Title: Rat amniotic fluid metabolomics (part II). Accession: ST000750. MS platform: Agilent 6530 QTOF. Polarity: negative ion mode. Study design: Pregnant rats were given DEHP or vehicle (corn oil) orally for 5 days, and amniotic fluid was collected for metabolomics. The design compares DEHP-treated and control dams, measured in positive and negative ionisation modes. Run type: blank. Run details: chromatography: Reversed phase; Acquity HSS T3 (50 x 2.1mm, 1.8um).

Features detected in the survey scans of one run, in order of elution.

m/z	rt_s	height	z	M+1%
502.007	50	1.7e3	-	-
255.981	50	1.6e3	-	-
372.063	50	1.5e3	-	-
547.116	50	1.5e3	-	-
665.066	51	6.4e3	1	26
985.167	51	2.1e3	1	43
192.983	51	1.6e3	-	-
112.899	51	1.5e3	-	-
658.042	51	6.5e3	-	-
350.980	51	5.1e3	-	-
466.039	51	4.1e3	1	23
391.015	51	2.1e3	-	-
747.068	51	1.8e3	-	-
112.002	52	9.3e3	-	-
410.997	52	8.3e3	1	15
189.976	52	6.3e3	-	-
112.946	52	4.8e3	-	-
220.969	52	3.6e3	-	-
320.020	52	1.5e3	-	-
194.954	52	1.5e3	-	-
358.004	52	4.0e3	-	-
116.031	52	3.9e3	-	-
176.992	52	3.5e3	-	-
233.031	52	2.5e3	-	-
680.025	52	1.8e3	-	-
370.982	52	1.7e3	-	-
100.987	53	7.4e3	-	-
341.967	53	5.2e3	-	-
432.982	53	2.7e3	-	-
115.996	54	5.2e3	-	-
216.977	54	4.1e3	-	-
638.118	54	3.8e3	-	-
232.989	54	2.8e3	-	-
256.981	54	2.8e3	-	-
392.967	54	2.5e3	-	-
660.096	54	1.9e3	-	-
329.998	54	1.6e3	-	-
346.012	54	8.9e3	-	-
243.019	54	8.8e3	-	-
494.161	54	2.4e3	-	-
258.954	54	1.9e3	-	-
639.103	54	1.6e3	-	-
148.939	55	5.0e3	-	-
281.005	55	2.7e3	-	-
489.064	55	2.4e3	-	-
148.001	55	2.0e3	-	-
826.440	55	1.9e3	-	-
862.417	55	1.7e3	-	-
160.020	55	6.4e3	-	-
519.013	55	3.4e3	1	28
817.133	55	3.0e3	1	35
514.049	55	2.7e3	-	-
811.121	55	2.4e3	1	36
318.003	56	4.1e3	-	-
226.936	56	2.9e3	-	-
262.969	56	1.8e3	-	-
497.029	56	5.7e3	1	26
306.992	56	5.1e3	-	-
216.973	56	4.6e3	-	-
333.052	56	4.0e3	1	20
525.023	56	4.0e3	-	-
187.959	56	2.8e3	-	-
833.105	56	2.3e3	1	41
234.965	56	1.9e3	-	-
795.150	57	6.6e3	1	34
180.020	57	5.4e3	1	21
687.051	57	3.1e3	1	35
197.022	57	2.6e3	-	-
268.983	57	2.5e3	-	-
537.012	57	1.8e3	-	-
185.012	57	1.5e3	-	-
340.975	57	1.5e3	-	-
346.992	57	9.7e3	-	-
515.034	57	5.6e3	1	22
69.002	57	5.4e3	-	-
693.063	57	3.7e3	1	34
391.006	57	3.4e3	-	-
709.034	57	2.1e3	1	35
601.020	57	1.8e3	-	-
374.977	57	1.6e3	-	-
325.000	58	1.0e4	1	18
533.974	58	3.4e3	-	-
384.991	58	3.3e3	-	-
469.008	58	3.1e3	1	21
294.969	58	2.9e3	-	-
839.115	58	1.9e3	1	43
444.962	58	1.6e3	-	-
826.080	58	1.4e3	1	62
133.010	58	5.5e3	-	-
123.975	58	2.8e3	-	-
462.993	58	2.5e3	-	-
855.090	58	2.0e3	1	45
877.076	58	1.9e3	1	36
168.097	58	1.6e3	-	-
737.032	59	4.8e3	1	29
182.974	59	4.4e3	-	-
540.995	59	4.0e3	1	20
715.049	59	3.5e3	1	30
562.986	59	3.4e3	-	-
454.969	59	2.2e3	-	-
861.103	59	1.9e3	1	43
731.021	59	1.9e3	1	37
753.013	59	1.7e3	-	-
702.010	59	1.7e3	-	-
378.974	59	1.5e3	-	-
372.969	59	7.2e3	1	19
414.952	59	3.7e3	-	-
622.999	59	2.8e3	1	25
666.074	59	1.5e3	-	-
571.011	60	7.1e3	1	23
286.930	60	5.7e3	-	-
564.995	60	3.3e3	1	27
202.960	60	3.1e3	-	-
586.985	60	2.5e3	-	-
739.047	60	1.5e3	-	-
755.022	60	1.5e3	1	44
204.954	60	1.4e3	-	-
402.974	60	5.3e3	-	-
396.964	60	4.6e3	-	-
226.934	60	4.0e3	-	-
695.079	60	2.8e3	-	-
415.026	60	2.7e3	-	-
595.011	60	2.3e3	-	-
717.062	60	1.9e3	-	-
416.950	60	1.8e3	-	-
592.997	60	1.6e3	-	-
404.990	61	9.2e3	1	18
391.010	61	2.2e3	-	-
549.023	61	2.2e3	-	-
161.005	61	2.0e3	-	-
557.975	61	1.9e3	1	40
521.026	61	1.8e3	-	-
420.961	61	1.6e3	-	-
302.993	61	8.6e3	1	13
505.058	61	8.1e3	1	19
246.998	61	5.0e3	-	-
527.041	61	3.8e3	-	-
310.930	61	3.0e3	-	-
426.973	61	2.9e3	-	-
543.013	61	1.8e3	-	-
448.960	61	1.7e3	-	-
248.937	62	5.6e3	-	-
315.011	62	4.3e3	1	15
270.920	62	2.4e3	-	-
250.934	62	2.0e3	-	-
208.935	62	4.3e3	-	-
258.960	62	2.8e3	-	-
197.024	62	2.2e3	-	-
455.972	62	1.8e3	-	-
252.936	62	1.8e3	-	-
128.983	63	6.5e3	-	-
328.995	63	4.6e3	-	-
225.019	63	4.1e3	1	13
392.967	63	2.0e3	-	-
262.974	63	1.9e3	-	-
147.993	63	1.9e3	-	-
401.918	63	1.4e3	-	-
330.988	63	3.0e3	-	-
170.968	64	4.2e3	-	-
214.993	64	2.9e3	-	-
350.979	64	2.5e3	-	-
447.020	64	1.4e3	-	-
180.025	64	1.0e4	-	-
112.947	64	4.8e3	-	-
176.934	64	3.3e3	-	-
190.911	64	1.7e3	-	-
469.002	64	1.6e3	-	-
483.969	64	1.6e3	-	-
329.037	66	4.5e3	-	-
113.023	66	4.5e3	-	-
268.044	66	3.5e3	-	-
148.033	66	2.1e3	-	-
433.017	66	2.1e3	-	-
217.027	66	1.7e3	-	-
411.035	66	4.1e3	-	-
258.997	66	1.8e3	-	-
393.007	66	1.6e3	-	-
148.981	67	3.6e3	-	-
351.020	67	2.6e3	-	-
175.019	67	2.2e3	-	-
238.030	67	1.8e3	-	-
263.015	67	1.6e3	-	-
345.000	67	5.2e3	-	-
314.068	68	3.6e3	-	-
209.066	68	1.8e3	-	-
269.083	68	1.4e3	-	-
293.087	69	2.9e3	-	-
174.014	69	2.1e3	-	-
298.010	69	2.1e3	-	-
342.012	69	2.4e3	-	-
290.875	69	2.0e3	-	-
486.072	69	2.0e3	1	40
480.055	69	1.6e3	-	-
389.052	70	4.9e3	1	17
166.010	70	2.7e3	-	-
288.880	70	2.4e3	-	-
226.012	70	2.4e3	-	-
430.083	70	1.8e3	-	-
399.011	70	1.7e3	-	-
196.023	70	1.0e4	-	-
280.064	70	8.4e3	-	-
164.012	70	7.8e3	-	-
247.986	70	6.9e3	-	-
187.993	70	6.1e3	-	-
130.045	70	4.2e3	-	-
337.020	70	3.3e3	-	-
218.066	70	2.9e3	-	-
111.009	70	2.6e3	-	-
495.021	70	2.5e3	1	34
308.097	70	2.4e3	1	32
391.068	70	2.0e3	-	-
341.031	70	1.5e3	-	-
133.051	71	3.1e3	-	-
331.091	71	2.4e3	-	-
308.039	71	1.6e3	-	-
339.015	71	1.5e3	-	-
174.961	72	2.5e3	-	-
115.005	73	3.0e3	-	-
88.040	73	2.2e3	-	-
218.992	74	1.7e3	-	-
374.118	74	1.4e3	-	-
160.061	74	6.5e3	-	-
208.975	74	4.4e3	-	-
155.014	74	2.8e3	-	-
242.066	74	1.5e3	-	-
198.039	74	1.4e3	-	-
188.004	75	3.2e3	-	-
955.971	75	5.4e3	1	23
982.990	75	3.9e3	-	-
215.036	75	3.0e3	-	-
404.128	75	2.1e3	-	-
248.054	77	1.0e4	1	13
238.025	77	8.0e3	-	-
300.015	77	3.1e3	-	-
236.972	77	2.9e3	-	-
199.070	77	2.2e3	-	-
316.041	77	2.0e3	-	-
336.049	77	1.7e3	-	-
360.071	77	1.6e3	-	-
310.027	77	1.4e3	-	-
383.122	77	9.3e3	1	24
73.031	77	8.1e3	1	5
174.977	77	7.7e3	-	-
229.033	77	5.3e3	-	-
342.053	77	4.4e3	-	-
320.075	77	4.0e3	-	-
216.043	77	3.9e3	-	-
240.024	77	2.5e3	-	-
232.027	77	2.3e3	-	-
176.974	77	2.0e3	-	-
405.110	77	1.9e3	-	-
99.009	77	1.9e3	-	-
421.100	77	1.8e3	-	-
218.041	77	1.6e3	-	-
360.065	77	1.6e3	-	-
185.008	78	3.8e3	-	-
441.081	78	2.6e3	-	-
176.976	78	2.0e3	-	-
282.039	78	4.6e3	-	-
463.151	78	2.9e3	1	25
306.094	79	2.4e3	-	-
219.081	79	3.8e3	-	-
347.109	80	5.5e3	-	-
341.036	80	2.4e3	-	-
357.053	80	2.0e3	-	-
311.051	80	1.6e3	-	-
260.026	80	6.7e3	-	-
113.021	80	4.5e3	-	-
364.082	80	1.5e3	-	-
229.068	81	3.6e3	-	-
283.041	81	1.8e3	-	-
161.044	81	8.2e3	1	9
96.965	81	3.6e3	-	-
319.070	81	1.6e3	-	-
187.038	83	1.9e3	-	-
303.055	83	1.6e3	-	-
102.957	83	1.4e3	-	-
201.044	84	5.2e3	-	-
263.022	84	1.5e3	-	-
148.980	84	2.6e3	-	-
216.038	85	2.2e3	-	-
351.018	85	1.8e3	-	-
269.086	86	2.2e3	1	16
133.050	86	5.5e3	-	-
160.842	87	2.4e3	-	-
162.839	87	2.3e3	-	-
257.959	87	1.5e3	-	-
258.046	88	4.4e3	-	-
201.051	88	4.3e3	-	-
283.162	88	4.0e3	1	14
120.013	88	3.8e3	-	-
226.075	88	3.2e3	-	-
351.149	88	1.8e3	-	-
547.329	88	9.8e3	1	30
177.034	88	7.5e3	-	-
231.135	88	6.9e3	1	16
462.240	88	5.0e3	1	25
389.186	88	4.2e3	-	-
576.282	88	3.6e3	1	36
88.041	88	3.0e3	-	-
257.080	88	2.0e3	-	-
342.000	88	1.9e3	-	-
258.141	88	1.4e3	-	-
245.062	89	6.5e3	-	-
338.181	89	5.6e3	1	17
310.139	89	2.7e3	-	-
219.000	89	2.2e3	-	-
311.136	89	2.1e3	-	-
255.961	89	1.9e3	1	26
315.050	89	1.5e3	-	-
213.012	89	1.5e3	-	-
290.084	89	1.4e3	-	-
361.106	89	1.4e3	-	-
297.118	89	3.4e3	-	-
239.021	89	2.3e3	-	-
303.054	89	2.3e3	-	-
324.102	89	1.9e3	-	-
190.043	89	1.8e3	-	-
174.076	90	1.5e3	-	-
217.031	90	4.8e3	-	-
225.061	90	2.7e3	-	-
154.919	90	2.3e3	-	-
314.069	90	1.7e3	-	-
179.055	91	3.9e3	-	-
242.101	91	3.1e3	-	-
266.062	91	2.5e3	-	-
303.050	91	2.1e3	-	-
309.086	91	1.7e3	-	-
208.970	91	1.6e3	-	-
143.040	91	1.6e3	-	-
140.990	91	1.5e3	-	-
269.085	92	1.6e3	-	-
149.042	92	2.8e3	-	-
345.133	92	2.3e3	-	-
222.044	93	4.9e3	-	-
260.046	93	3.9e3	-	-
283.102	93	2.9e3	-	-
147.066	93	4.4e3	-	-
310.149	93	2.1e3	-	-
256.116	94	5.1e3	-	-
318.087	94	2.2e3	-	-
145.054	94	1.7e3	-	-
163.058	94	1.6e3	-	-
190.047	94	1.5e3	-	-
199.074	94	2.3e3	-	-
247.040	95	4.3e3	-	-
162.994	96	5.5e3	-	-
163.985	96	2.2e3	-	-
135.025	96	1.5e3	-	-
222.988	96	3.8e3	-	-
144.066	97	2.6e3	-	-
329.033	97	2.0e3	-	-
201.042	98	3.2e3	-	-
199.071	98	3.0e3	-	-
165.037	99	1.6e3	-	-
187.028	100	4.7e3	-	-
128.052	100	2.9e3	-	-
111.009	100	2.1e3	-	-
242.944	100	1.4e3	-	-
164.945	100	3.0e3	-	-
154.998	100	2.7e3	-	-
189.026	101	1.6e3	-	-
142.051	101	1.6e3	-	-
389.051	101	1.5e3	-	-
208.973	102	2.2e3	-	-
982.991	103	2.1e3	-	-
232.998	104	2.9e3	-	-
218.993	104	2.8e3	-	-
229.069	104	9.8e3	-	-
222.988	104	4.7e3	-	-
354.059	105	1.7e3	-	-
264.090	105	5.1e3	1	23
129.019	105	3.1e3	-	-
287.072	105	2.3e3	-	-
85.030	105	1.5e3	-	-
145.052	106	3.9e3	1	16
219.077	106	1.7e3	-	-
340.105	107	2.5e3	-	-
403.031	107	1.4e3	-	-
428.125	108	2.7e3	1	25
450.104	108	1.8e3	-	-
279.992	108	7.8e3	1	11
303.050	108	3.2e3	-	-
345.072	109	4.8e3	-	-
287.913	109	2.8e3	1	16
275.961	109	1.4e3	-	-
312.102	110	9.0e3	-	-
198.018	110	5.6e3	-	-
219.000	110	2.8e3	-	-
403.034	110	2.0e3	-	-
359.051	110	1.6e3	-	-
537.061	110	1.5e3	-	-
272.057	110	7.8e3	-	-
344.074	110	7.7e3	-	-
410.992	110	7.7e3	1	26
256.031	110	5.2e3	1	15
526.109	110	4.5e3	-	-
405.047	110	4.4e3	-	-
536.064	110	3.9e3	-	-
401.035	110	3.8e3	-	-
